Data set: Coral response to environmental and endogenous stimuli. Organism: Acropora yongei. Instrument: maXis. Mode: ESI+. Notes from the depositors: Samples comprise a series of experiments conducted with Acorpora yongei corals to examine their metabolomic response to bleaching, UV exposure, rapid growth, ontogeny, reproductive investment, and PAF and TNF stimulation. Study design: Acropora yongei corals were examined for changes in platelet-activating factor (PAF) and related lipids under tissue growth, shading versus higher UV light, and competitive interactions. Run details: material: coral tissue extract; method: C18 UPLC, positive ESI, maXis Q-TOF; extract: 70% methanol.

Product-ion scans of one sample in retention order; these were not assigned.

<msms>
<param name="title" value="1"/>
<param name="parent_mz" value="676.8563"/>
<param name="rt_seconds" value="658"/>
<Mz>158.962 200.952 226.951 236.133 265.963 266.954 267.975 268.940 270.979 285.113 294.931 308.890 333.942 336.928 339.251 361.173 362.929 363.970 401.937 404.918 406.954 431.918 447.917 469.943 472.907 472.948 472.999 473.904 491.890 514.934 540.879 541.872 566.897 579.902 588.802 651.850</Mz>
<I>16.6 17.5 59.8 17.2 26.0 14.2 16.0 17.2 23.9 11.2 13.6 15.1 11.2 100.0 17.5 12.1 37.5 10.9 49.9 58.0 27.8 12.7 19.6 11.8 30.2 12.4 15.4 14.8 12.4 12.1 26.3 10.9 10.9 10.9 12.7 18.4</I>
</msms>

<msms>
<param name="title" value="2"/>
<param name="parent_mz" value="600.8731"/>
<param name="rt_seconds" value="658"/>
<Mz>158.964 192.953 200.952 226.952 228.946 243.943 287.200 289.149 294.943 297.922 311.002 327.047 333.128 333.960 336.924 337.132 354.896 362.926 394.017 396.946 399.913 421.905 430.915 434.893 444.876 464.202 498.898 504.032 550.812 566.883 567.907 570.875 598.388 598.592 598.889 599.352</Mz>
<I>31.5 5.7 4.7 100.0 4.6 4.5 6.7 4.8 7.0 5.4 4.3 6.9 5.6 4.7 5.3 4.7 4.7 22.6 5.4 5.9 5.5 6.1 39.0 4.8 4.7 4.8 6.9 6.8 4.6 8.8 5.4 5.1 9.6 4.6 4.6 4.8</I>
</msms>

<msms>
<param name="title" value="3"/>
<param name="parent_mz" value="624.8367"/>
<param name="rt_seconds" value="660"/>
<Mz>158.965 179.062 200.951 201.127 216.924 226.951 227.957 228.953 243.937 265.978 268.940 282.899 285.920 294.943 325.120 336.924 337.925 341.259 352.900 354.898 362.934 366.899 368.892 391.229 394.306 398.875 413.118 430.901 472.895 474.884 479.195 537.300 542.873 621.403 622.351 622.400</Mz>
<I>32.2 20.5 23.0 5.5 26.6 100.0 19.2 20.5 13.6 19.2 19.2 11.7 15.3 18.5 7.8 25.3 12.7 10.7 13.0 20.5 13.3 14.0 14.9 11.7 21.8 20.8 11.0 11.7 16.6 11.4 10.7 12.7 7.1 16.6 8.1 13.0</I>
</msms>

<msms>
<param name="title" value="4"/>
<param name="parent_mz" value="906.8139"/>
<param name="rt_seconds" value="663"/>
<Mz>158.964 159.965 226.950 227.956 265.959 294.936 354.893 362.927 363.929 379.909 394.887 401.942 404.912 430.915 431.914 469.944 470.933 477.977 498.901 499.902 531.261 537.910 543.064 566.887 608.867 634.893 635.874 637.375 651.846 702.854 770.082 770.838 770.897 771.834 901.928 902.878</Mz>
<I>14.6 9.8 38.5 7.7 11.4 10.4 6.8 50.6 10.3 6.5 6.4 9.8 6.7 100.0 12.2 6.5 7.1 7.7 49.0 9.8 8.0 8.7 6.9 26.3 6.8 19.3 7.7 6.4 8.3 14.9 6.8 9.7 7.1 6.9 7.7 8.0</I>
</msms>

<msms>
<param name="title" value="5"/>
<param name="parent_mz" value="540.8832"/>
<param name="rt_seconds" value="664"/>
<Mz>129.991 134.019 135.014 158.964 187.026 197.975 198.954 200.951 203.031 226.949 239.118 243.940 265.958 266.970 268.758 270.961 301.060 303.118 311.828 349.213 405.016 446.915 466.853 472.199 476.256 497.286 537.356 538.270 539.282</Mz>
<I>15.1 13.4 10.4 24.1 12.6 32.9 12.6 100.0 10.7 29.1 11.8 12.3 14.0 10.1 12.3 12.9 11.5 10.7 15.6 10.4 10.7 8.8 15.1 10.4 9.3 11.8 11.8 5.8 9.0</I>
</msms>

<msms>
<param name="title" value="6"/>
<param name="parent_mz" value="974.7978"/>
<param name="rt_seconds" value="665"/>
<Mz>158.968 226.954 255.949 265.972 270.971 294.940 362.929 363.932 381.295 390.344 430.868 430.916 431.912 498.901 499.898 547.204 557.865 561.622 566.891 567.891 568.905 569.868 583.887 619.158 634.884 635.903 666.951 702.865 703.888 744.849 770.860 774.849 777.128 840.413 906.842 974.806</Mz>
<I>14.3 78.0 15.4 13.2 13.2 13.8 48.2 11.8 11.3 13.8 19.0 100.0 13.2 51.0 17.9 11.3 11.3 11.8 82.4 24.2 11.8 13.2 13.0 11.3 64.5 14.1 11.8 43.8 11.6 14.3 28.4 17.4 11.3 18.5 12.4 12.7</I>
</msms>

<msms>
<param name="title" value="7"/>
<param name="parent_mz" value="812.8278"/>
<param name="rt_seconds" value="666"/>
<Mz>150.129 158.964 200.956 226.951 227.958 242.928 265.963 267.959 268.980 294.936 296.948 336.927 362.928 363.922 372.909 403.044 404.948 406.949 430.912 459.899 469.927 472.905 474.934 514.912 538.944 540.883 541.900 566.904 585.340 605.899 605.938 606.041 608.866 608.943 805.967 809.599</Mz>
<I>15.7 15.1 15.7 100.0 28.4 14.2 13.9 13.9 14.8 29.6 15.4 25.7 13.3 19.0 15.7 14.8 19.0 14.2 17.8 13.3 17.5 41.7 20.2 15.7 14.5 39.6 31.7 42.0 13.9 19.0 15.4 15.7 18.7 26.0 14.5 14.2</I>
</msms>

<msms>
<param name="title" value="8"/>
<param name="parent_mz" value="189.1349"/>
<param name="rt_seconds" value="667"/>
<Mz>106.901 107.089 115.057 116.063 117.071 121.086 122.097 131.059 134.096 135.101 146.093 148.110 149.120 150.123 159.090 160.109 173.104 174.085 174.118 174.213 185.117</Mz>
<I>13.2 14.8 16.0 9.5 16.3 9.8 19.1 16.6 100.0 41.5 23.7 17.5 45.5 18.2 13.2 45.2 16.6 17.8 28.0 4.9 10.2</I>
</msms>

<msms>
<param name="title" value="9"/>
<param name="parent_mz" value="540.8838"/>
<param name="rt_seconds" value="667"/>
<Mz>129.987 132.963 133.982 135.005 148.119 158.968 163.073 174.955 197.966 200.953 201.957 205.040 208.951 216.993 221.975 224.876 226.951 226.979 227.955 243.936 255.121 265.966 274.217 283.998 298.922 311.142 311.933 336.179 337.062 337.205 378.920 379.904 443.065 469.309 471.342 507.827</Mz>
<I>32.6 12.1 9.1 30.8 9.1 9.5 7.2 8.5 7.4 100.0 9.5 10.4 7.8 10.0 10.6 9.6 28.2 6.9 9.8 8.3 13.2 37.5 7.6 10.4 9.3 7.0 9.5 7.8 8.9 8.5 9.6 9.1 7.2 7.8 9.6 13.9</I>
</msms>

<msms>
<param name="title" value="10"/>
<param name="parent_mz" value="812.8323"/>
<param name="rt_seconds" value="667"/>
<Mz>150.126 158.965 197.969 200.949 226.951 230.249 237.186 265.962 336.931 352.904 362.919 393.290 401.934 406.988 407.968 430.919 446.889 447.882 469.929 472.906 498.910 538.924 539.923 540.883 542.942 543.939 559.510 566.881 608.881 609.892 616.560 677.870 679.809 716.898 744.896 779.641</Mz>
<I>38.6 15.6 14.7 16.0 100.0 15.0 16.6 12.8 13.7 13.4 16.9 17.2 13.4 12.8 19.2 43.1 16.9 15.0 13.7 32.9 30.3 12.8 14.1 39.0 19.8 12.8 14.7 16.0 54.0 16.6 14.4 25.6 15.3 18.8 13.1 13.1</I>
</msms>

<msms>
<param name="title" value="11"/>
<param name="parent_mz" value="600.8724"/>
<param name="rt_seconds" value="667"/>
<Mz>129.988 158.962 159.965 217.119 226.951 227.954 228.965 268.959 283.143 294.937 308.889 326.904 327.918 329.236 336.916 339.918 353.080 362.928 363.931 364.931 396.884 426.837 430.912 447.099 464.364 464.853 465.222 473.882 486.906 498.893 498.924 535.437 566.875 569.358 589.154 598.205</Mz>
<I>9.5 27.2 10.3 11.1 100.0 13.3 9.8 14.7 12.8 26.1 9.2 17.7 8.4 12.2 14.4 12.0 13.6 44.3 11.7 12.0 12.5 8.7 73.1 6.2 14.1 9.0 10.1 9.5 12.2 10.3 6.8 11.1 19.8 10.1 7.3 7.1</I>
</msms>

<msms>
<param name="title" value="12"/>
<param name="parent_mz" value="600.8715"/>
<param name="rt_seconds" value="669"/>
<Mz>158.960 175.944 192.920 200.946 208.957 216.926 226.950 227.252 227.955 242.925 243.943 259.030 259.091 270.991 294.938 294.972 326.888 336.922 338.266 362.926 366.903 378.913 395.912 429.242 430.915 437.886 446.368 450.874 462.874 488.872 498.899 502.251 566.896 570.878 597.585 598.393</Mz>
<I>38.5 12.8 13.4 8.6 13.6 13.6 100.0 7.6 7.2 9.2 9.4 11.8 7.2 10.6 8.8 9.4 9.8 11.6 8.8 25.3 8.6 9.0 10.6 10.2 54.3 7.6 10.2 8.4 12.0 7.4 10.6 9.0 7.6 8.6 11.2 7.8</I>
</msms>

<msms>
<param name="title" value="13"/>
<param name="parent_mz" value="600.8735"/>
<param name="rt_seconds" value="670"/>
<Mz>90.977 150.119 158.964 200.951 221.117 226.953 227.958 242.922 249.146 270.140 294.945 326.894 328.900 336.187 362.928 363.929 364.928 384.282 394.886 396.229 396.889 398.232 404.904 409.261 413.204 430.914 431.909 434.985 463.204 465.091 498.900 533.346 559.898 566.889 598.296 599.329</Mz>
<I>13.3 13.0 23.4 9.4 14.8 100.0 15.8 12.6 11.1 14.0 15.5 25.6 8.6 8.6 61.1 12.3 10.3 7.9 9.6 8.6 21.4 10.6 14.5 12.8 9.1 40.6 18.0 9.1 11.3 11.8 23.9 10.8 10.3 14.8 9.1 9.4</I>
</msms>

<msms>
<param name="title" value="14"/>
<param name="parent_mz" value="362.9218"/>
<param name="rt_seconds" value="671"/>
<Mz>90.979 93.075 134.072 149.992 158.964 158.988 159.060 159.121 159.973 176.972 180.150 203.068 214.040 226.949 228.045 230.056 230.748 231.065 232.056 240.055 241.052 242.057 242.131 307.225 357.255</Mz>
<I>23.6 11.8 12.3 14.7 100.0 8.3 5.3 10.5 3.5 11.8 7.4 8.5 12.9 10.5 16.0 20.6 6.3 11.8 12.5 15.5 8.8 10.1 8.3 10.5 3.7</I>
</msms>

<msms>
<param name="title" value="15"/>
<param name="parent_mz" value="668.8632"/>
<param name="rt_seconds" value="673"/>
<Mz>158.962 200.951 226.950 227.957 228.953 243.945 245.079 294.941 309.169 326.895 329.032 330.963 351.179 354.892 362.926 394.894 398.926 420.884 430.768 430.909 431.924 432.915 446.893 465.192 465.223 498.897 498.937 533.188 540.894 566.891 566.949 571.407 601.346 634.882 634.932 638.861</Mz>
<I>25.9 10.6 100.0 10.8 9.8 12.1 16.1 22.4 12.8 9.8 17.8 10.1 13.1 13.3 42.7 12.8 11.3 8.5 10.3 69.1 12.8 10.1 15.6 13.6 19.6 26.4 15.1 16.8 12.1 21.6 12.8 9.8 10.3 9.0 11.8 10.3</I>
</msms>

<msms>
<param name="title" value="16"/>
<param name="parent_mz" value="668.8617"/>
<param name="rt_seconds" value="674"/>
<Mz>158.960 200.951 226.950 233.151 234.890 294.942 295.936 296.943 310.914 312.295 325.048 326.891 336.927 362.920 394.891 396.909 401.941 430.913 431.938 432.919 443.982 462.859 463.862 465.218 499.900 506.066 531.158 531.883 566.901 566.972 572.849 604.399 608.354 634.871 634.918 640.819</Mz>
<I>12.6 10.1 100.0 8.9 8.9 6.5 9.1 12.1 10.5 13.6 7.9 7.3 7.0 42.8 7.5 8.2 10.8 26.8 13.1 11.7 6.5 12.9 7.9 6.8 6.8 7.3 8.4 6.5 6.8 9.4 6.8 8.4 8.6 20.3 8.9 6.6</I>
</msms>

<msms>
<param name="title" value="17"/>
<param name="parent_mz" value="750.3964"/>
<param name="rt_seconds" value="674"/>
<Mz>127.039 158.968 174.944 200.945 216.928 226.948 242.918 270.982 325.156 329.242 337.921 349.192 352.893 354.899 362.932 371.230 380.234 393.303 403.277 404.919 411.214 420.875 421.014 430.914 459.902 472.894 521.175 527.898 532.829 550.956 634.863 709.375 710.385 711.376 712.375 736.846</Mz>
<I>9.6 21.1 11.9 13.4 11.1 50.5 14.9 9.4 10.2 10.9 12.2 13.0 11.5 9.4 16.8 10.9 10.2 12.2 15.1 11.9 9.6 10.4 13.4 10.0 9.6 9.4 11.3 11.9 13.9 10.7 10.9 50.1 100.0 50.3 11.7 10.0</I>
</msms>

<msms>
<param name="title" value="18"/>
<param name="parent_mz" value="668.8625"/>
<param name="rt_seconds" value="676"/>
<Mz>158.963 190.929 195.104 200.947 226.951 227.951 228.149 265.968 279.199 294.937 298.984 301.204 326.897 339.287 361.294 362.926 363.929 393.291 394.862 396.884 397.231 403.251 404.917 430.838 430.912 430.983 431.915 447.913 464.904 498.901 527.765 566.893 572.854 629.305 634.868 642.806</Mz>
<I>34.5 7.4 8.1 13.5 100.0 13.1 9.1 8.6 7.6 28.4 6.7 9.3 8.3 8.1 8.3 66.7 6.5 6.7 14.2 10.0 7.6 7.7 7.0 7.0 35.5 8.7 12.6 8.0 8.9 9.3 7.7 16.8 7.0 8.1 21.3 7.4</I>
</msms>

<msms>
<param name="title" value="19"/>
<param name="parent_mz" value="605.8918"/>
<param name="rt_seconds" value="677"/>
<Mz>90.977 129.986 135.027 158.961 171.972 197.975 199.068 200.952 201.234 226.951 227.954 235.128 236.993 239.959 252.059 265.968 268.937 270.974 288.919 298.915 336.924 362.928 362.968 370.866 379.931 395.036 420.814 499.373 511.903 546.355 560.527 602.556 603.509 603.543 603.587 604.336</Mz>
<I>13.1 19.1 9.2 11.3 7.8 10.8 5.7 100.0 4.6 67.8 10.8 6.7 6.4 9.9 14.5 39.6 6.2 8.5 5.7 14.7 16.3 11.5 8.5 8.5 9.2 13.3 12.9 9.9 8.3 7.8 5.7 5.1 13.6 9.7 9.0 7.4</I>
</msms>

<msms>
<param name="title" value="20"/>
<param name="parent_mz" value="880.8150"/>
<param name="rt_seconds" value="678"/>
<Mz>158.965 176.927 226.951 243.937 267.972 336.938 362.922 378.882 401.945 404.913 423.186 430.914 430.984 438.186 471.917 472.902 498.884 540.969 557.864 566.880 605.909 606.001 606.893 608.874 643.816 660.798 673.894 682.947 695.864 702.846 743.879 744.851 746.863 811.836 838.821 855.858</Mz>
<I>29.8 13.8 100.0 14.1 14.8 16.3 26.8 14.1 14.8 13.2 13.2 67.7 17.2 20.3 15.7 32.0 19.7 20.9 13.5 33.5 26.1 13.8 17.8 48.3 17.2 17.2 35.1 16.3 13.8 15.4 14.5 17.2 17.8 14.8 16.6 16.3</I>
</msms>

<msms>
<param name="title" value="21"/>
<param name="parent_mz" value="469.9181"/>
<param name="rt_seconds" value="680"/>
<Mz>129.990 158.963 174.950 197.977 199.010 200.958 250.118 265.966 273.144 332.377 336.939 343.229 401.236 467.533 468.293</Mz>
<I>100.0 64.1 11.9 16.6 11.9 47.5 13.9 14.9 17.3 11.5 10.2 21.0 19.7 18.3 13.9</I>
</msms>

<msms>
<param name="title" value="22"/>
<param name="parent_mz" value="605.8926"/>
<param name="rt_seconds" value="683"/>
<Mz>129.986 158.964 172.113 197.913 197.980 200.951 212.142 226.951 249.145 265.964 266.969 270.770 270.970 281.932 319.087 321.845 336.927 342.233 362.926 366.908 378.919 379.920 404.912 430.908 436.861 446.897 467.151 471.273 494.581 514.928 527.363 533.348 536.464 602.370 602.567 603.401</Mz>
<I>37.8 37.4 13.1 7.7 19.8 100.0 6.5 45.7 14.6 53.8 10.4 6.8 13.5 11.3 11.7 8.6 22.7 7.9 8.6 6.8 9.5 11.7 10.4 9.0 10.1 13.5 10.8 11.5 9.5 7.2 9.9 9.0 10.4 8.8 11.5 9.5</I>
</msms>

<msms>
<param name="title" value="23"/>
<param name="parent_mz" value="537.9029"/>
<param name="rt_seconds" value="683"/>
<Mz>90.979 129.988 130.952 158.965 193.083 197.973 200.952 201.960 221.975 226.952 230.929 243.936 251.147 264.961 265.954 265.968 265.974 268.936 282.283 283.120 283.978 294.944 298.907 308.145 336.927 354.198 361.324 366.887 369.886 383.197 433.291 497.285 520.598 535.321 535.437 535.612</Mz>
<I>14.0 51.4 5.7 18.2 18.2 26.3 100.0 17.3 12.5 32.3 12.2 12.2 16.1 13.7 25.4 14.3 14.3 18.2 14.3 11.3 9.0 8.4 15.5 15.5 16.7 12.5 12.2 5.4 9.6 11.6 16.1 15.8 9.0 11.0 16.4 4.8</I>
</msms>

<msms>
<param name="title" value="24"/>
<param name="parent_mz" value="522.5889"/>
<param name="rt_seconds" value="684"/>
<Mz>129.988 135.002 150.135 158.968 181.085 200.950 202.211 226.945 228.949 230.935 235.133 239.130 248.134 265.955 270.311 279.125 320.952 347.154 359.265 366.898 366.929 379.159 385.224 390.299 403.218 410.859 424.319 456.251 480.423 520.243 520.583 522.593</Mz>
<I>15.3 13.9 19.8 16.1 9.6 17.4 5.4 9.9 12.9 9.6 14.7 14.5 15.0 12.6 15.6 7.5 12.1 7.5 6.2 10.2 4.8 10.5 13.7 4.3 14.2 7.5 14.5 11.8 12.6 12.3 10.2 100.0</I>
</msms>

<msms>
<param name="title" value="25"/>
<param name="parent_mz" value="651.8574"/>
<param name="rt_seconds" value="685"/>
<Mz>129.986 135.113 158.965 174.933 204.985 225.251 226.950 227.948 242.925 243.950 264.102 265.961 294.940 303.186 311.005 311.925 331.962 342.152 362.926 379.913 380.917 412.247 420.883 430.906 446.127 472.902 498.878 513.921 514.914 540.906 566.895 584.279 607.293 608.888 634.857 649.457</Mz>
<I>22.1 10.9 19.0 17.2 19.6 11.2 100.0 13.9 19.6 17.8 17.2 25.1 12.4 17.8 16.9 17.8 11.2 15.1 33.2 34.1 14.2 12.4 12.1 31.7 14.5 15.1 13.6 14.2 11.8 13.9 12.4 12.4 12.4 11.2 18.1 25.4</I>
</msms>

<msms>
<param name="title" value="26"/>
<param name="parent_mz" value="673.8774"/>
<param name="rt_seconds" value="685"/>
<Mz>129.979 158.966 197.977 200.950 215.088 218.916 226.951 230.957 244.982 265.963 270.977 272.979 302.923 302.972 306.167 336.928 362.921 404.913 421.758 422.027 430.987 437.182 438.981 461.042 491.903 498.919 501.479 502.892 515.891 517.442 526.824 537.262 598.908 602.830 649.154 670.310</Mz>
<I>14.3 46.8 15.3 100.0 17.8 19.1 95.8 17.8 15.6 42.4 17.5 18.2 16.6 13.4 14.6 66.9 21.3 16.2 21.3 16.2 13.1 15.0 11.1 15.9 19.1 20.4 11.5 12.1 13.1 17.8 11.8 14.3 14.0 14.6 14.0 15.0</I>
</msms>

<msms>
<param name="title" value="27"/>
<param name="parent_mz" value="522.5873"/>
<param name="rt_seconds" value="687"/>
<Mz>148.934 150.063 158.964 200.952 202.099 209.078 216.920 226.953 226.982 230.924 235.131 252.871 252.971 265.952 270.314 279.096 282.130 289.911 311.150 336.931 337.190 337.918 354.960 357.296 385.167 388.879 441.274 447.184 456.350 497.241 500.294 514.523 515.341 517.122 520.467</Mz>
<I>12.2 13.7 32.9 43.4 14.6 17.5 12.5 100.0 14.3 16.0 15.7 14.0 15.4 15.7 14.9 15.4 12.2 14.0 11.7 16.6 16.6 12.8 12.0 12.8 15.7 13.1 13.1 15.4 19.8 13.4 12.2 14.9 13.4 12.2 13.4</I>
</msms>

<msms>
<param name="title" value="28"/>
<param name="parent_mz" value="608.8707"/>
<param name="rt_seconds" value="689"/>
<Mz>158.972 200.952 201.917 226.950 244.982 265.959 266.971 267.795 267.968 268.945 270.972 271.010 294.941 304.974 308.956 311.104 333.953 336.931 337.936 352.896 362.926 363.926 367.269 380.960 404.914 406.960 430.921 440.943 443.232 444.926 447.912 466.850 472.902 475.143 515.897 577.388</Mz>
<I>16.2 76.6 11.0 49.4 10.7 17.6 15.6 12.1 11.8 16.2 15.9 19.4 11.3 13.0 17.6 12.7 12.1 100.0 26.9 13.0 14.2 12.7 15.6 10.7 36.7 19.9 12.7 13.9 17.3 11.0 27.2 11.8 25.7 11.3 22.3 16.5</I>
</msms>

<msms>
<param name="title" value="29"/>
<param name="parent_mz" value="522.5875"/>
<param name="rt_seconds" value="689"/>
<Mz>158.965 181.080 200.948 207.094 226.961 242.279 248.938 265.965 270.306 270.980 271.311 298.926 319.183 334.316 355.274 385.237 408.225 437.186 477.293 493.847 517.632 517.940 518.615 519.298 520.266 522.595</Mz>
<I>8.1 4.4 7.6 7.1 6.5 10.0 9.4 6.5 7.8 4.9 7.6 9.0 6.1 6.4 8.1 9.7 6.4 5.3 5.8 6.2 4.6 2.9 3.2 7.4 8.8 100.0</I>
</msms>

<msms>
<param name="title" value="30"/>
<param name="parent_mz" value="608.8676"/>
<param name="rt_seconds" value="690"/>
<Mz>158.960 163.071 200.952 226.950 228.953 265.965 266.963 268.956 269.972 270.987 277.134 294.933 335.960 336.927 337.918 338.935 341.012 362.941 378.927 394.301 401.942 404.910 405.909 409.102 430.892 447.900 449.936 472.898 479.299 494.573 498.906 515.882 525.870 540.889 559.500 607.324</Mz>
<I>28.8 17.2 100.0 40.8 15.6 40.2 18.4 16.6 15.6 13.8 10.4 16.9 19.0 83.7 16.3 18.1 15.0 13.5 9.5 10.7 20.3 26.7 17.2 12.0 12.3 25.1 11.7 9.8 15.3 13.8 11.7 12.3 17.8 13.8 12.9 21.8</I>
</msms>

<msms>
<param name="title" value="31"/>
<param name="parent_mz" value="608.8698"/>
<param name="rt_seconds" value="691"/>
<Mz>129.990 158.965 198.962 200.952 202.966 226.954 242.927 249.149 265.961 266.968 267.985 268.941 270.979 298.015 311.287 313.267 333.946 336.928 337.936 339.032 362.915 377.052 378.893 386.082 401.934 402.924 404.911 405.922 430.911 430.955 469.912 472.905 473.900 482.097 575.884 583.863</Mz>
<I>10.9 11.6 9.6 48.2 11.6 32.0 14.7 9.3 52.2 10.9 19.6 17.1 14.2 13.3 12.2 10.9 10.0 100.0 16.2 12.0 9.3 12.9 9.8 10.2 14.0 10.4 36.9 13.5 19.6 9.6 12.2 18.4 15.1 13.5 11.3 10.4</I>
</msms>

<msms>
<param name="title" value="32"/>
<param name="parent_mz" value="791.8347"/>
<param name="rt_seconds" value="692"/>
<Mz>129.990 135.002 158.972 160.885 184.095 200.948 216.923 226.952 228.963 243.942 265.973 294.938 313.133 330.392 336.933 362.930 368.908 376.314 380.949 430.913 448.992 454.181 472.901 498.898 522.606 540.898 540.993 566.885 605.899 608.879 634.990 658.698 660.839 682.818 744.876 760.804</Mz>
<I>17.3 15.6 19.2 15.0 23.8 33.2 15.0 88.6 15.6 18.2 22.8 12.4 14.0 12.7 17.9 22.2 15.3 21.2 18.2 100.0 16.3 13.7 15.0 14.0 13.7 21.8 13.0 14.3 16.6 13.4 16.0 15.6 25.4 14.3 16.6 14.0</I>
</msms>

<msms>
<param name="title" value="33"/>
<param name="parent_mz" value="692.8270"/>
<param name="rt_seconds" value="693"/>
<Mz>90.987 106.951 129.990 145.954 151.150 158.964 159.970 161.019 197.975 200.953 201.952 216.922 226.953 227.960 230.930 242.931 265.965 271.981 284.908 294.939 319.234 321.157 336.929 352.900 354.888 355.151 362.925 420.896 420.937 422.891 430.912 463.199 547.194 577.140 601.195 689.493</Mz>
<I>15.2 17.7 14.4 15.0 15.8 29.9 13.0 15.0 15.2 28.2 15.0 23.0 100.0 13.9 16.6 27.7 13.9 12.7 15.8 13.0 15.0 15.2 14.7 20.5 14.7 13.3 19.1 15.8 17.5 15.8 16.6 15.2 13.3 13.3 15.2 16.3</I>
</msms>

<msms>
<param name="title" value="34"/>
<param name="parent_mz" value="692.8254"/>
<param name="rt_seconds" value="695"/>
<Mz>109.102 158.968 174.934 200.959 216.920 226.952 227.948 228.958 234.119 242.920 281.933 283.928 284.985 294.934 336.922 352.901 353.905 354.879 355.905 362.924 366.911 375.986 404.920 420.897 422.879 430.893 451.200 540.885 546.854 612.875 614.857 625.507 626.219 631.810 638.888 639.864</Mz>
<I>15.3 16.1 16.1 15.3 34.0 100.0 12.5 21.3 12.2 21.8 12.2 12.5 14.2 12.5 31.2 28.6 14.7 12.5 13.3 15.3 13.9 18.7 13.9 13.3 13.9 12.2 13.3 16.7 13.0 14.2 12.5 14.5 15.0 13.9 14.7 17.0</I>
</msms>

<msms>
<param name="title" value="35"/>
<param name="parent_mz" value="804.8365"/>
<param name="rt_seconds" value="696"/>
<Mz>158.960 200.960 202.036 226.951 227.956 228.953 259.905 265.952 268.956 294.935 295.940 326.992 362.927 363.930 413.271 429.072 430.911 431.310 431.935 437.195 446.889 447.903 462.852 498.904 530.957 540.899 566.890 599.858 605.893 634.847 634.891 692.083 702.876 733.684 735.486 801.706</Mz>
<I>68.7 12.1 16.5 100.0 11.5 11.5 14.0 15.1 13.5 22.0 15.1 12.1 30.5 13.5 17.6 11.3 38.7 12.1 13.7 17.6 12.1 11.8 13.7 40.4 11.8 11.3 22.0 15.1 16.2 12.1 12.6 13.2 18.1 11.3 11.8 12.9</I>
</msms>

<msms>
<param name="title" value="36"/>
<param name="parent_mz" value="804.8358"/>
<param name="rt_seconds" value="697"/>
<Mz>137.086 158.962 226.951 226.990 227.951 245.075 265.080 327.179 340.241 341.990 362.929 369.886 395.060 430.909 431.933 432.906 462.890 488.871 498.900 499.893 522.598 531.860 540.903 566.865 566.901 585.897 600.872 634.869 634.953 641.146 664.844 666.908 696.840 770.855 801.654 802.556</Mz>
<I>22.4 22.4 100.0 20.3 14.2 18.6 13.2 18.6 15.6 19.3 25.4 16.6 18.0 26.1 19.3 15.3 13.9 16.9 15.6 15.6 14.9 17.6 14.6 36.6 14.2 15.6 19.7 26.8 13.6 13.9 18.0 13.6 18.0 14.2 22.7 18.6</I>
</msms>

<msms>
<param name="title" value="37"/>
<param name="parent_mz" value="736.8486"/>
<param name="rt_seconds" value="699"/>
<Mz>107.966 158.966 226.215 226.952 227.958 242.918 266.969 294.926 294.947 311.922 362.925 368.066 378.889 394.890 401.271 415.191 430.919 463.974 467.083 472.946 488.870 490.880 499.938 501.925 522.594 524.219 532.903 534.931 566.875 579.417 600.853 626.836 634.891 702.869 704.854 706.842</Mz>
<I>9.3 26.1 13.2 100.0 11.6 14.7 11.6 10.9 14.5 15.0 55.0 11.6 9.8 9.6 20.2 9.3 28.2 12.7 14.5 11.4 11.9 13.4 11.1 12.7 11.9 10.1 13.2 10.1 32.0 10.3 10.6 13.7 9.6 17.3 12.1 10.6</I>
</msms>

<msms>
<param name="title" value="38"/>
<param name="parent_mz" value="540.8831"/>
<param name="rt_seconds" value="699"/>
<Mz>90.977 106.947 107.964 129.987 132.989 135.001 158.961 175.959 197.969 198.976 200.951 201.957 215.062 226.949 230.929 236.112 243.940 254.003 265.958 267.968 270.972 277.178 298.919 306.899 325.264 327.165 333.121 337.154 349.149 385.292 396.335 430.935 538.421 539.308</Mz>
<I>15.6 14.3 11.3 12.0 12.9 11.3 28.3 10.8 14.3 10.6 100.0 11.0 4.1 16.8 8.7 12.6 11.7 10.1 21.4 7.6 13.8 6.7 10.3 7.1 5.1 11.5 10.8 9.4 11.7 9.0 7.8 13.3 10.8 12.4</I>
</msms>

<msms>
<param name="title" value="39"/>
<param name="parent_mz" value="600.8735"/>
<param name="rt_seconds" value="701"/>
<Mz>135.002 152.046 158.965 226.950 227.952 228.958 239.998 242.917 260.903 265.955 270.970 294.937 296.980 311.918 326.901 327.229 329.237 362.926 364.941 365.923 367.931 421.891 430.910 431.917 434.891 439.218 447.902 451.206 465.208 493.120 498.901 499.910 517.387 592.829 597.368 598.292</Mz>
<I>11.3 10.9 25.0 100.0 16.9 8.5 9.1 10.3 11.9 10.5 9.7 28.0 8.9 10.7 9.9 10.1 10.3 20.0 8.5 8.7 13.7 9.1 17.1 8.7 8.9 9.1 9.3 8.9 8.7 9.7 21.2 9.9 10.5 9.3 10.5 10.5</I>
</msms>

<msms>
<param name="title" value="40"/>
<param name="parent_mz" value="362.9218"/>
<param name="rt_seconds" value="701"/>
<Mz>90.974 91.081 91.099 119.081 122.978 158.963 159.005 160.964 161.021 173.132 179.146 180.152 202.999 215.030 226.834 226.949 229.793 230.058 231.059 232.056 240.055 249.195 341.130 361.138 361.210 361.252</Mz>
<I>12.3 8.9 6.0 13.1 15.4 100.0 8.6 14.3 5.4 16.0 10.9 15.1 6.9 12.0 11.1 33.4 5.7 25.4 20.3 18.6 9.7 9.1 17.2 12.0 13.1 12.0</I>
</msms>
